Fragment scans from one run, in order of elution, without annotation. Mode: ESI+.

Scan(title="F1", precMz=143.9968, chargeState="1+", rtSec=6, mz=np.array([62.929, 84.960, 97.008, 102.948, 102.970, 120.023, 120.981, 121.966, 122.019]), i=np.array([48, 1000, 125, 56, 165, 335, 47, 190, 379]))

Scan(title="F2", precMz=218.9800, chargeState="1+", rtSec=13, mz=np.array([84.081, 84.960, 116.989, 134.999, 153.010, 162.994, 172.978, 182.962, 190.989, 191.989, 200.973, 201.974, 218.984]), i=np.array([14, 25, 8, 36, 11, 39, 31, 8, 211, 33, 172, 28, 1000]))

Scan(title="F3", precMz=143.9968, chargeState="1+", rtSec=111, mz=np.array([62.930, 78.998, 84.960, 97.007, 102.970, 103.956, 120.023, 120.981, 121.966, 122.019]), i=np.array([44, 39, 1000, 144, 170, 36, 364, 43, 199, 392]))

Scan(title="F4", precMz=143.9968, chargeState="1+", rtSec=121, mz=np.array([62.929, 84.960, 97.008, 102.970, 120.024, 120.981, 121.966, 122.019]), i=np.array([50, 1000, 157, 148, 441, 47, 406, 515]))

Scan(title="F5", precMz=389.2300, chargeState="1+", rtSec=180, mz=np.array([51.966, 52.941, 120.081, 268.736, 371.219, 389.230]), i=np.array([36, 45, 66, 55, 103, 1000]))

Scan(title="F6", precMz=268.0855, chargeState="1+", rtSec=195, mz=np.array([107.049, 156.077, 171.034, 186.046, 189.044, 209.049, 226.154, 227.059, 245.069, 263.080]), i=np.array([33, 230, 34, 31, 49, 65, 36, 372, 1000, 416]))

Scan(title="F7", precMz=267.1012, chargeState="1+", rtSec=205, mz=np.array([82.976, 95.085, 101.889, 107.049, 173.060, 207.081, 221.096, 225.091, 249.091, 249.149, 250.096, 267.099]), i=np.array([40, 44, 42, 202, 57, 81, 430, 368, 587, 66, 54, 1000]))

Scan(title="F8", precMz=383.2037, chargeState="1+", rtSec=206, mz=np.array([77.065, 79.109, 129.017, 145.071, 355.738, 383.203]), i=np.array([42, 41, 50, 47, 58, 1000]))

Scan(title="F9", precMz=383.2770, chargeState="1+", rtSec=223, mz=np.array([241.095, 301.154, 383.278]), i=np.array([74, 435, 1000]))

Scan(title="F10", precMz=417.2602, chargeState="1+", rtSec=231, mz=np.array([105.109, 220.983, 259.819, 375.248, 417.262]), i=np.array([47, 56, 57, 260, 1000]))

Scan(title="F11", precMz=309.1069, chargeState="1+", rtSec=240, mz=np.array([56.993, 94.950, 159.039, 228.047, 266.877, 290.212, 309.107]), i=np.array([14, 14, 180, 36, 17, 38, 1000]))

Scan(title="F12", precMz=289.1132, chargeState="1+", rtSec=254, mz=np.array([62.982, 87.977, 90.976, 105.004, 107.086, 121.101, 135.116, 159.117, 229.195]), i=np.array([116, 37, 96, 1000, 39, 39, 41, 35, 96]))

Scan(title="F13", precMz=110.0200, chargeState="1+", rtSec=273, mz=np.array([67.055, 69.045, 77.999, 81.070, 83.060, 87.004, 93.045, 96.009]), i=np.array([255, 35, 91, 42, 32, 1000, 32, 43]))

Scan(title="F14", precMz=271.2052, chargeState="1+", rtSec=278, mz=np.array([84.960, 91.908, 95.086, 103.888, 119.085, 145.101, 157.101, 159.117, 164.142, 169.101, 171.117, 197.132, 225.165, 253.195, 254.198, 267.079, 271.207]), i=np.array([47, 40, 216, 35, 41, 337, 81, 81, 35, 166, 66, 44, 74, 193, 39, 46, 1000]))

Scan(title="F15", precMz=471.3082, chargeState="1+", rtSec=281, mz=np.array([431.276, 471.308]), i=np.array([860, 1000]))

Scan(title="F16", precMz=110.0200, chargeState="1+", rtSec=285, mz=np.array([67.054, 69.045, 77.999, 81.070, 87.004, 96.009]), i=np.array([135, 45, 83, 47, 1000, 126]))

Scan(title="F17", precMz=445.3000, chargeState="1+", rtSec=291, mz=np.array([75.027, 83.941, 92.053, 153.100, 161.133, 381.466, 445.302]), i=np.array([346, 23, 51, 48, 32, 27, 1000]))

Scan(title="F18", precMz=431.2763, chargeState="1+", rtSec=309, mz=np.array([102.949, 104.139, 197.809, 379.905, 431.282]), i=np.array([54, 52, 60, 70, 1000]))

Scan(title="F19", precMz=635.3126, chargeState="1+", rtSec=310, mz=np.array([116.002, 160.853, 182.159, 224.060, 331.134, 349.144, 350.147, 367.156, 456.219, 510.229]), i=np.array([50, 39, 44, 187, 186, 1000, 103, 240, 65, 68]))

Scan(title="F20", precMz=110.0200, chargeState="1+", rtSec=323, mz=np.array([67.054, 69.045, 77.999, 87.004, 96.009]), i=np.array([62, 39, 99, 1000, 108]))

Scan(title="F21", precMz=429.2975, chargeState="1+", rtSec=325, mz=np.array([75.027, 84.975, 95.086, 97.020, 159.117, 161.132, 287.200, 429.296]), i=np.array([102, 54, 88, 55, 76, 78, 81, 1000]))

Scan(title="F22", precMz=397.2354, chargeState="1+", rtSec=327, mz=np.array([58.038, 95.086, 109.912, 157.102, 163.148, 199.148, 397.235]), i=np.array([56, 90, 81, 115, 79, 70, 1000]))

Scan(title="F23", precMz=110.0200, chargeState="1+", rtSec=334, mz=np.array([67.054, 72.937, 77.999, 87.004, 96.009]), i=np.array([34, 39, 106, 1000, 126]))

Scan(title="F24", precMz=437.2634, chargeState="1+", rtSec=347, mz=np.array([61.902, 133.162, 200.781, 310.928, 437.263]), i=np.array([62, 79, 74, 76, 1000]))

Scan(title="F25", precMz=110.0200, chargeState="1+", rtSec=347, mz=np.array([67.055, 72.937, 77.999, 87.004, 96.009]), i=np.array([82, 31, 111, 1000, 85]))

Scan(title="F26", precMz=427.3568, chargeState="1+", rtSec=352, mz=np.array([81.070, 95.086, 105.070, 107.086, 109.101, 119.085, 121.101, 133.102, 147.117, 149.132, 159.117, 161.132, 163.148, 173.132, 175.148, 177.164, 189.164, 191.180, 201.164, 219.175, 233.190, 427.361]), i=np.array([260, 468, 107, 265, 216, 545, 314, 217, 230, 103, 397, 523, 102, 263, 278, 227, 477, 279, 688, 1000, 219, 513]))

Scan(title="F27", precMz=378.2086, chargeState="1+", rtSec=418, mz=np.array([63.958, 72.938, 192.196, 333.152, 335.167, 336.172, 337.182, 338.187, 355.192, 378.211]), i=np.array([32, 35, 42, 70, 417, 54, 1000, 200, 588, 46]))

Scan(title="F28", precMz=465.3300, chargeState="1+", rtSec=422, mz=np.array([207.021, 234.023, 294.315, 305.919, 381.683, 390.394, 465.337]), i=np.array([66, 63, 120, 62, 72, 69, 1000]))

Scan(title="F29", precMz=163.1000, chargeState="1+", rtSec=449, mz=np.array([72.937, 73.926, 81.070, 82.014, 90.948, 100.025, 105.034, 113.964, 122.071, 123.079, 123.092, 131.974, 163.098]), i=np.array([260, 27, 32, 25, 72, 144, 35, 761, 51, 58, 33, 281, 1000]))

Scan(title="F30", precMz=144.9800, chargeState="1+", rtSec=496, mz=np.array([62.929, 103.955, 121.966, 144.982]), i=np.array([200, 139, 1000, 39]))

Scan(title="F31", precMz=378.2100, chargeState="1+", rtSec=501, mz=np.array([72.937, 87.977, 90.948, 136.999, 253.199, 255.067, 333.149, 335.167, 337.182, 338.186, 355.193, 356.196, 362.389]), i=np.array([47, 46, 43, 32, 39, 43, 58, 446, 1000, 122, 602, 76, 37]))

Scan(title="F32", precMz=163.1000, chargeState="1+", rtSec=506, mz=np.array([72.937, 90.948, 113.964, 122.071, 123.079, 123.091, 131.974, 163.098]), i=np.array([234, 104, 746, 116, 64, 30, 204, 1000]))

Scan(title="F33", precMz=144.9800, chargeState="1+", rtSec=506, mz=np.array([62.929, 103.956, 121.966, 144.982]), i=np.array([206, 139, 1000, 53]))

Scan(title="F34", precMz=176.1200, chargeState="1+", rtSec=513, mz=np.array([53.064, 78.879, 135.044, 135.092, 135.926, 136.087, 148.084, 153.937, 158.072, 159.067, 176.118]), i=np.array([41, 39, 62, 72, 76, 56, 45, 181, 69, 67, 1000]))

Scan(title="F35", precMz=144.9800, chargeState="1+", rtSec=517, mz=np.array([62.929, 103.956, 121.966, 144.982]), i=np.array([179, 125, 1000, 48]))

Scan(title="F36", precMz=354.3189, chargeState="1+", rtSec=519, mz=np.array([57.902, 61.011, 71.086, 75.026, 77.006, 79.021, 93.037, 95.016, 117.073, 121.068, 131.089, 147.084, 312.742, 313.291, 331.303, 350.277]), i=np.array([51, 362, 238, 288, 314, 461, 493, 1000, 694, 80, 488, 84, 68, 261, 265, 77]))

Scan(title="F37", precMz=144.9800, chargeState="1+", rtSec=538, mz=np.array([62.929, 103.956, 121.966, 144.982]), i=np.array([179, 135, 1000, 47]))

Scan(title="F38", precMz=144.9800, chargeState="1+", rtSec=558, mz=np.array([62.929, 103.956, 121.966, 144.982]), i=np.array([174, 131, 1000, 40]))

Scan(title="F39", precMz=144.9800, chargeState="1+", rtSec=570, mz=np.array([62.929, 103.956, 121.966, 144.982]), i=np.array([187, 135, 1000, 48]))

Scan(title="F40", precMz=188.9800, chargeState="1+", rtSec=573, mz=np.array([71.105, 82.092, 148.087, 149.024]), i=np.array([188, 227, 317, 1000]))

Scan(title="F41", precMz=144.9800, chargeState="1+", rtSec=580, mz=np.array([62.929, 103.956, 121.966, 144.982]), i=np.array([185, 127, 1000, 45]))

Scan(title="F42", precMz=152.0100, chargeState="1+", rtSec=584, mz=np.array([54.976, 88.004, 89.002, 97.010, 111.020, 111.055, 115.964]), i=np.array([84, 1000, 130, 577, 154, 150, 189]))

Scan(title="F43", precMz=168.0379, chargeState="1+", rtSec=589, mz=np.array([78.079, 84.946, 86.941, 102.956, 104.952, 116.972, 117.960, 118.967, 125.972, 126.066, 127.968, 150.066]), i=np.array([45, 268, 111, 323, 246, 106, 253, 131, 354, 312, 289, 1000]))

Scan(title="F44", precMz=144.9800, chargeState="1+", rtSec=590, mz=np.array([62.929, 103.956, 121.966, 144.982]), i=np.array([217, 134, 1000, 44]))

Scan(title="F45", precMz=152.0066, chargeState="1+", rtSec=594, mz=np.array([68.050, 73.034, 78.999, 88.004, 88.997, 89.002, 97.010, 100.014, 111.020, 115.964, 117.960, 133.975]), i=np.array([68, 58, 63, 1000, 81, 430, 647, 115, 104, 260, 69, 245]))

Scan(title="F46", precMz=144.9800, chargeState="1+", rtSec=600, mz=np.array([62.929, 103.956, 121.966, 144.982]), i=np.array([196, 135, 1000, 58]))

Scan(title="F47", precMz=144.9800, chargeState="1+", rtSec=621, mz=np.array([62.929, 103.956, 121.966, 144.982]), i=np.array([226, 130, 1000, 43]))

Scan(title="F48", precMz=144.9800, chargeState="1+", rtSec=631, mz=np.array([62.929, 103.955, 121.966, 144.982]), i=np.array([172, 142, 1000, 57]))

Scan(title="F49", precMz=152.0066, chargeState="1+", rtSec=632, mz=np.array([53.944, 68.050, 88.004, 89.002, 97.004, 97.009, 111.020, 115.964, 120.079]), i=np.array([104, 117, 1000, 176, 90, 711, 147, 139, 108]))

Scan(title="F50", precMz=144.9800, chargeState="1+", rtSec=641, mz=np.array([62.929, 103.955, 121.966, 144.982]), i=np.array([189, 126, 1000, 48]))

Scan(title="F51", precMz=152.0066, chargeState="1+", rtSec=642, mz=np.array([88.004, 89.002, 97.010, 98.008, 100.014, 111.021, 133.975, 135.118]), i=np.array([1000, 86, 478, 83, 140, 133, 85, 68]))

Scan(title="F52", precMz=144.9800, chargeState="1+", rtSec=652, mz=np.array([62.929, 103.955, 121.966, 144.982]), i=np.array([162, 134, 1000, 51]))

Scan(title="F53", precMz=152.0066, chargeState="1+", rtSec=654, mz=np.array([88.004, 89.002, 135.056]), i=np.array([1000, 259, 223]))

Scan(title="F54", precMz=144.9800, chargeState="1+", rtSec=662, mz=np.array([62.929, 103.956, 121.966]), i=np.array([141, 126, 1000]))

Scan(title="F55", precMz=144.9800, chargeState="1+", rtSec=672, mz=np.array([62.929, 103.955, 121.966, 144.982]), i=np.array([192, 148, 1000, 43]))

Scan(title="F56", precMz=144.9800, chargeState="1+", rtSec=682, mz=np.array([62.929, 103.956, 121.966, 144.982]), i=np.array([190, 148, 1000, 44]))

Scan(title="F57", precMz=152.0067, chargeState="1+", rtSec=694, mz=np.array([56.012, 88.005, 89.002, 97.010, 98.008, 111.056, 115.964]), i=np.array([125, 1000, 155, 720, 206, 156, 357]))

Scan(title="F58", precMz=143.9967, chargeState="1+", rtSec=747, mz=np.array([62.930, 83.930, 84.960, 97.008, 102.013, 102.949, 102.970, 103.956, 120.023, 120.981, 121.966, 122.019, 126.956]), i=np.array([51, 35, 1000, 154, 36, 41, 160, 40, 389, 57, 322, 622, 43]))

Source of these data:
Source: Rattus norvegicus
Acquired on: Q Exactive
Study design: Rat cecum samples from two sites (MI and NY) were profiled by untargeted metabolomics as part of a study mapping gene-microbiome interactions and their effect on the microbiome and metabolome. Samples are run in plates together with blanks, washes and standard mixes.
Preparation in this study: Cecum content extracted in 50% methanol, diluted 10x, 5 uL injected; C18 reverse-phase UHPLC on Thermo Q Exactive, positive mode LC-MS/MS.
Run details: setting: site NY; material: cecum; method: C18 reverse phase, positive mode, Q Exactive; extract: 50% MeOH
Title: CMI - SEED - Cecum Metabolomics
